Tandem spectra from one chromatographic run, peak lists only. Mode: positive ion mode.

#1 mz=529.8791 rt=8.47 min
529.8766 100
133.0854 94
521.3552 70
493.3825 67
195.0993 56
395.2254 51
89.0587 47
525.2945 44
287.1703 41
528.3721 37
396.2249 35
166.0931 33
501.5318 32
339.2860 32
173.1246 31
97.1039 30
108.0833 30
144.0749 30
155.0990 30
520.3857 30
402.2931 29
377.8172 28
175.1155 28
217.1018 28
392.2098 28
527.3796 28
124.0771 27
211.1173 27
157.1157 27
233.1387 27
175.1331 26
331.1734 26
340.2991 26
358.2739 26
210.1094 26
199.1111 26

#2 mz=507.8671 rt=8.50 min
133.0894 100
499.3561 87
373.2112 76
166.0995 62
89.0599 61
385.3626 60
179.1051 57
287.1403 55
490.4028 54
402.2980 52
284.2473 52
373.7238 52
349.2598 51
255.1220 50
427.3650 50
280.2597 49
95.0872 48
299.2677 48
347.2936 48
381.6837 48
466.4681 48
410.3880 48
175.1289 47
507.8644 47
115.0794 46
183.2148 46
254.2432 46
450.3126 46
319.1586 44
241.1326 43
249.2410 43
489.3556 43
496.8818 43

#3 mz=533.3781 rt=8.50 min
533.3788 100
531.3646 11
175.1078 10
530.3355 10
493.8116 9
434.3051 9
485.3446 9
233.1746 8
286.2382 8
530.3921 8
280.7957 8
117.0909 8
226.9533 8
339.2809 8
466.3264 8
176.1405 7
291.8416 7
365.1134 7
432.3065 7
169.9848 7
386.2881 7
530.7357 7
339.3561 7
223.1065 7
279.1160 7
426.7857 7
313.3046 7
169.1926 7
251.1212 6
273.1832 6
445.8690 6
111.0466 6
115.0773 6
277.1865 6
489.8029 6
158.1192 6

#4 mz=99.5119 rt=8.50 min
97.0090 100
89.0042 74
83.0878 72
87.9962 25

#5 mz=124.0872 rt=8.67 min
124.0876 100
120.8874 5

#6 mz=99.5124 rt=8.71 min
89.9820 100
74.9376 69
88.0036 66
88.0465 64
97.0061 28

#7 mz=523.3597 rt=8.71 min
523.3621 100
521.3717 50
206.1342 31
414.7647 29
232.1121 28
513.3403 28
239.1086 28
314.3116 28
484.3376 27
447.2971 26
521.0982 25
351.2054 25
229.1957 24
238.1505 24
379.2485 24
461.3812 24
265.0987 23
268.0197 23
271.2250 23
209.0844 23
237.0995 23
359.2229 23
245.0283 23
277.1235 22
454.4051 22
485.3736 22
521.4213 22
102.0629 22
112.8913 22
117.0883 22
132.9847 22
147.1164 22
516.7645 22
521.6021 21
249.1843 21
295.1961 21

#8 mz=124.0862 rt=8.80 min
124.0870 100
75.9599 12

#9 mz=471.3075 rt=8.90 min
469.3899 100
471.3090 67
207.0922 39
176.0616 27
129.0564 27
132.0992 27
185.1223 25
270.2867 25
198.0219 25
115.0753 24
172.1160 24
93.0724 22
229.1028 22
281.8997 22
455.3852 22
469.3344 21
208.0885 21
450.8110 21
423.0572 20
469.4702 19
125.0892 18
153.0931 18
469.2936 18
297.2871 18
101.0594 17
181.0875 17
427.1148 17
424.9525 17
159.1082 16
199.0891 16
109.1009 16
339.3162 16
469.2161 15
163.1049 15
426.3099 15
453.4486 14

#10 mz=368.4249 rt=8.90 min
368.4241 100
199.9641 9
366.1400 7
145.0983 6
99.1164 5
137.0618 5
101.0634 5
239.2253 5
348.6698 5
324.3327 5
147.1191 4
320.8694 4
169.1954 4
283.0356 4
127.0377 4
191.0216 4
366.3721 4
363.3837 3
121.1039 3
157.0612 3
200.1536 3
267.1389 3
345.0268 3

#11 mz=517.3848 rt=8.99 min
517.3916 100
233.1118 70
515.4097 40
515.5381 28
515.3564 27
163.1453 22
194.0139 22
478.4495 22
198.1223 21
337.1878 19
409.3495 19
485.3619 19
195.1425 18
269.1404 17
514.5482 17
294.2099 17
496.8774 17
116.9959 16
203.1285 16
235.1217 16
251.1258 16
263.1538 16
489.4170 16
477.3153 15
160.9816 15
170.9970 15
323.6918 15
184.0822 15
164.9990 14
202.0590 14
380.9577 14
151.1413 14
471.3235 14
514.4489 14

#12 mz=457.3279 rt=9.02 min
455.3075 100
457.3228 44
342.7702 18
396.0658 17
320.2177 15
99.1182 14
437.3760 14
397.1585 14
415.2084 13
151.1120 13
315.2816 13
374.1711 13
346.1904 13
201.1304 12
215.1789 12
309.8902 12
455.4227 12
392.2613 11
454.3204 11
441.3846 10
455.1912 10
421.3615 10
400.4057 9
387.1401 9
310.9760 9
329.1762 9
414.2750 9
438.4077 9
439.0281 9
454.3882 9
390.8530 8
300.6861 8
265.1213 8
212.1946 8
411.3025 7
243.1989 7

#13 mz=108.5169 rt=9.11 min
98.0092 100

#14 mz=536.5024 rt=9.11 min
536.4957 100
534.3909 71
280.2542 61
489.8066 60
397.8286 48
318.7908 48
298.2782 43
534.8518 43
253.2364 42
318.6902 41
497.2679 41
516.4171 41
214.9838 41
379.8165 39
418.7381 39
239.2380 39
117.0583 38
426.7982 38
137.1292 38
268.2510 38
346.2388 36
252.2693 36
479.3983 36
471.7901 35
330.8484 34
493.4026 34
171.1297 33
197.0802 33
253.2712 33
291.7960 33
322.8271 33
325.8200 33
431.3112 33
252.8809 32
293.7193 32
363.1410 32

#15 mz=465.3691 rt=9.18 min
465.3703 100
463.3737 28
87.0458 22
208.0508 19
242.2727 17
193.1232 16
417.4245 16
90.9727 16
265.1406 16
97.1039 15
419.3518 15
448.4116 15
155.1076 14
463.4413 14
329.1687 14
360.2596 14
185.0786 13
133.0855 13
463.2830 13
226.2348 12
363.3716 12
449.3928 12
171.1321 12
214.2204 12
329.0028 12
295.1481 12
86.8919 11
418.9978 11
193.1481 11
250.2114 10
397.3325 10
444.2748 10

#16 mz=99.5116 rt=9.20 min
88.0056 100
97.9758 77

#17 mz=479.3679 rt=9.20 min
479.3747 100
171.1410 34
258.0453 27
200.1619 24
300.1420 24
186.1514 23
477.4460 23
185.1628 23
195.2093 22
211.1247 22
228.2309 22
439.1409 22
477.3922 20
391.3251 20
183.1449 19
226.9564 19
172.1167 18
237.2130 18
328.0701 18
98.9462 17
418.7787 17
107.0796 16
283.1994 16
146.1080 15
228.1979 15
477.2028 15
245.0379 15
459.3812 15
282.2835 14
460.6603 14
476.3607 14
476.3911 14
419.1653 14
195.0954 13
464.4397 13
273.9000 12

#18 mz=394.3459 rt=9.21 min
394.3481 100
323.2509 23
151.1025 15
354.2715 13
107.0839 12
95.0835 12
122.1036 11
337.2799 11
116.9811 11
298.8696 11
110.0832 10
195.1235 10
354.1779 10
245.0445 9
322.2417 9
195.9909 9
91.0584 8
226.9507 7
372.2057 7
352.3733 7
251.0556 7
392.2032 7
251.1879 7
250.2436 7
279.9409 6
319.7242 6
300.1494 6
184.8845 6
279.1133 6
231.0207 5
146.1035 4
282.0969 4

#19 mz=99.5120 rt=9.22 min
99.5134 100
97.0121 98
97.5101 74
88.4202 64
90.5166 24

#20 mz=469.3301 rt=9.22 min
469.3259 100
467.5297 30
466.5327 28
466.3594 16
467.3651 16
337.1303 13
339.1261 11
128.8727 11
205.1171 11
467.4217 11
151.1490 10
173.1121 10
213.9216 10
196.0632 10
327.6927 10
427.2590 9
132.0057 9
286.0303 9
227.2084 9
453.4110 9
189.0159 8
191.1756 8
428.2787 8
172.1153 7
376.9958 7
365.9388 7
449.3896 7
233.0829 7
242.0353 7
323.1814 7
213.1634 7
214.2182 7
263.2415 7
392.3843 7
467.6652 7
200.9505 7

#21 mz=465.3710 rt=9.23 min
465.3665 100
263.8805 20
271.3062 20
117.0951 17
360.1023 17
463.3833 16
452.7297 16
463.3187 15
237.1338 15
214.2473 15
101.0735 14
441.3272 14
225.0590 13
462.3437 13
115.0775 13
151.0708 13
205.1570 13
337.1120 13
212.2356 12
291.1227 12
298.3426 12
390.8422 12
240.2664 12
270.3098 12
329.1698 12
353.8076 12
409.8292 12
420.9872 11
263.1996 11
249.0093 11
413.4915 10
448.3920 10
193.1183 10

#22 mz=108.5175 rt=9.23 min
93.0457 100
108.5142 15

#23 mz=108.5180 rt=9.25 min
107.0490 100

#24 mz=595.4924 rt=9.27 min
595.4908 100
511.2794 12
592.3884 10
295.1914 9
592.4711 9
341.2088 8
97.1023 8
343.2314 8
593.4113 8
593.4916 8
593.4592 8
272.1958 7
101.0795 7
142.9379 7
593.7231 7
286.8648 7
411.4165 7
585.9888 7
117.0891 7
133.0801 7
175.0714 7
411.3688 7
580.5332 6
512.2768 6
574.0583 6
137.0992 6
168.0392 6
223.1011 6
324.7164 6
286.9591 6
548.3661 6
593.3261 6
412.3601 6
339.2727 6
559.8680 5
281.2563 5

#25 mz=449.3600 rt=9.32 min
449.3585 100
149.0216 28
447.3397 22
318.9004 11
200.2440 10
321.2060 10
343.9243 10
222.1284 10
287.0199 9
431.4031 9
155.0649 9
307.1782 9
326.0685 9
213.1287 9
447.2905 9
85.1005 9
150.0245 8
247.0934 8
183.2073 7
269.9703 7
431.4650 7
323.0602 7
233.0254 7
447.2373 6
404.1190 6
432.4235 5
395.1301 4
149.1954 4

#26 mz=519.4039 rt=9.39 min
263.1624 100
519.4012 85
264.1593 19
517.4116 18
517.4670 13
139.0775 13
380.9620 13
177.1207 12
166.1707 11
516.3904 10
262.1843 10
183.2149 10
503.4532 10
108.9493 10
250.2502 9
479.4136 9
200.8488 9
105.0304 9
471.8075 9
199.1592 9
516.8736 9
224.0995 8
478.8632 8
261.0815 8
317.9348 8
270.3062 8
278.2799 8
413.3414 8
107.0817 8
249.9195 7
512.3461 7
219.2103 7
226.9534 7
231.0899 7
517.3793 7

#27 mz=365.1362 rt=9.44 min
365.1338 100
363.1930 33
226.9606 26
109.1030 25
184.8899 25
349.1854 24
159.9746 22
243.0862 21
115.9877 20
232.9523 19
267.2625 18
158.9655 18
211.0903 17
168.0339 16
242.1682 16
357.2108 15
185.8941 14
349.2530 14
319.2231 13
193.0795 13
180.9645 12
295.0909 12
363.1528 12
293.2531 7
105.0285 5
330.8922 3

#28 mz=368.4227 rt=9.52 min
368.4245 100
366.1267 8
91.0943 8
218.1931 8
322.9844 8
342.9840 8
261.9204 7
325.1386 7
91.1189 6
151.0022 6
366.3795 6
222.0093 6
170.9556 6
307.7317 6
366.1354 6
149.1295 6
184.8891 6
299.1888 6
232.8975 5
80.9455 5
324.3219 5
304.0983 5
366.3339 5
153.1004 5
96.9200 5
233.0219 4
350.1857 4

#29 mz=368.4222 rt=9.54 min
368.4255 100
97.0999 9
324.3143 8
90.9802 7
163.1501 7
162.9876 7
292.1230 7
150.0165 6
165.0472 6
99.0429 6
301.7345 6
181.0789 6
351.8235 6
125.0955 6
191.0128 6
149.1364 6
184.8811 5
273.0940 5
123.1113 5
97.9480 5
250.1514 5
351.1415 4
251.1239 4
184.0603 4
366.1390 4
344.0811 4
329.2009 3
365.9146 3
366.3406 3
366.3672 2
233.2337 2

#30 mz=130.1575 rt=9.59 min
130.1595 100
111.0200 13
115.9659 8
116.9678 8
100.0131 7
120.0275 7
111.0904 7
92.0700 7
97.0060 7
123.1091 6
86.1043 5
90.9992 3
123.9465 3

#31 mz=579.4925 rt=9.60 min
579.4928 100
577.4843 87
576.5021 26
188.8185 14
142.9461 13
270.2141 13
159.0978 12
243.1739 12
305.8752 11
218.8509 10
576.8983 10
219.9463 10
237.1421 10
422.3736 10
513.3939 10
365.1432 9
395.0059 9
577.2708 9
299.2570 9
326.3093 9
411.3340 9
214.1622 9
341.2038 9
364.2625 9
367.1136 9
577.5679 9
175.9556 9
199.0746 8
226.9427 8
412.8556 8
577.8605 8
268.8499 8
474.5566 8
164.9273 8
277.2126 8
378.9114 8

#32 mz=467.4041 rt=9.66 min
467.4049 100
465.1679 26
245.1839 24
240.2689 22
262.8540 22
400.8195 21
359.0007 20
89.0604 19
422.0024 17
465.3017 17
299.3674 16
287.1866 16
119.1039 16
226.9442 15
140.0355 15
400.2943 14
286.0397 13
401.1937 13
335.0959 12
465.3351 12
193.1648 12
289.1175 12
233.0034 11
242.2853 11
99.1143 11
288.1617 10
465.4169 10
464.5036 10
362.1111 9

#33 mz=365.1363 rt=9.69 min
365.1366 100
158.9601 34
138.0641 30
243.0842 25
324.8336 25
227.9695 24
363.1857 23
226.9562 23
270.8846 23
339.2131 23
300.8515 22
263.2279 21
275.1085 20
126.0803 20
82.9428 19
346.1570 19
90.9766 18
227.1328 18
321.1609 18
292.1811 17
113.1322 16
363.3121 15
224.0992 15
297.0570 15
148.9497 14
265.1375 14
345.2256 12
252.8756 11

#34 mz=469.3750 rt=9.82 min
469.3735 100
466.5294 94
467.5332 38
242.2777 36
138.9016 35
207.0972 34
252.8915 34
346.8047 31
117.0862 29
467.3941 29
287.1722 29
102.1272 28
266.8494 28
466.4680 28
194.1469 26
275.2537 24
429.0555 24
159.0830 23
276.9879 22
288.1854 22
348.2018 22
444.2711 22
467.2583 22
261.0908 19
406.2545 19
173.0751 19
364.0656 19
172.1155 18
306.1920 16
441.1800 16
205.0398 14
387.2223 11
263.9930 9
399.1696 8

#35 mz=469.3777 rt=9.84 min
469.3828 100
172.1169 77
467.5361 75
466.5377 52
287.1683 50
268.9843 43
128.0119 39
446.3650 39
388.3072 39
267.9160 38
116.0476 37
389.3302 37
299.3541 34
200.9620 32
401.1903 30
467.1687 30
357.9211 29
289.1855 28
466.3869 27
466.7692 25
104.9714 23
399.8019 21
361.0608 16
243.9377 14
466.6619 12
319.2051 10

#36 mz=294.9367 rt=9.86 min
226.9500 100
158.9630 92
90.9770 58
202.0049 37
226.0074 37
227.0786 35
190.0167 29
202.1123 25
175.0996 25
293.1363 25
225.0968 23
227.9631 20
237.2246 5

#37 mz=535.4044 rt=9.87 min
535.4088 100
533.4514 36
215.1377 24
128.9579 24
528.8768 23
299.0436 23
127.1000 22
454.3408 21
184.8865 20
244.9221 20
471.8203 20
426.7725 20
174.0149 19
381.1859 19
185.8798 18
381.8011 18
169.0526 18
284.8167 18
383.7908 18
493.3423 17
157.0757 16
428.3961 16
532.4349 16
183.2063 16
255.1691 16
301.2167 16
504.5005 15
504.3309 15
363.7957 14
175.1285 14

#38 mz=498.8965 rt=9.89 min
226.9487 100
362.9249 46
158.9672 45
294.9489 29
495.8314 24
90.9764 22
77.0306 21
452.4763 21
430.9130 21
455.1123 20
130.1594 19
184.8973 19
172.1215 18
496.5753 18
295.9441 18
495.9996 18
496.8308 18
456.0670 17
497.3287 17
459.3545 17
440.1610 16
497.3677 16
456.3133 15
495.5570 15
228.9517 14
451.4387 14
496.4646 14
263.1630 13
376.9403 12
496.3184 12
159.0554 11
431.0665 10
363.3674 4

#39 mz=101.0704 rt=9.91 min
101.0688 100
101.1011 24
101.3851 14
101.3191 10

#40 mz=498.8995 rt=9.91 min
226.9503 100
158.9650 56
362.9271 47
90.9785 25
497.3088 24
430.9165 21
312.2952 18
205.1990 16
329.1975 15
490.7676 15
173.1534 14
224.1020 14
374.1092 13
294.9379 12
400.7993 12
483.4320 12
184.8812 12
200.2038 12
228.9609 11
217.9256 11
227.9502 11
246.1153 11
388.8352 11
430.9720 11
497.3981 10
215.1408 10
497.3749 10
279.8003 10
313.1670 10
134.0918 10
225.0106 10
252.1584 9
453.0709 9
227.8643 9
497.3655 9
451.3504 9

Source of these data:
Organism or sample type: Homo sapiens
Mass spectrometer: maXis
Study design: Forensic study of skin chemistry from swabs of volunteers' hands (fingers and palm) and of their personal objects such as phones, keys and wallets. Samples come from many healthy volunteers, analysed by LC-MS/MS.
Material: skin swab, ring finger
Method: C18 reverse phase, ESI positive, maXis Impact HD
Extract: ethanol-water (1:1)
Clinical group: healthy
Dataset: Forensic study, swabs of hands and objects, 80 volunteers.
Tags: Forensic, Objects, Human habitat, Hands, Skin, Swab
Accession: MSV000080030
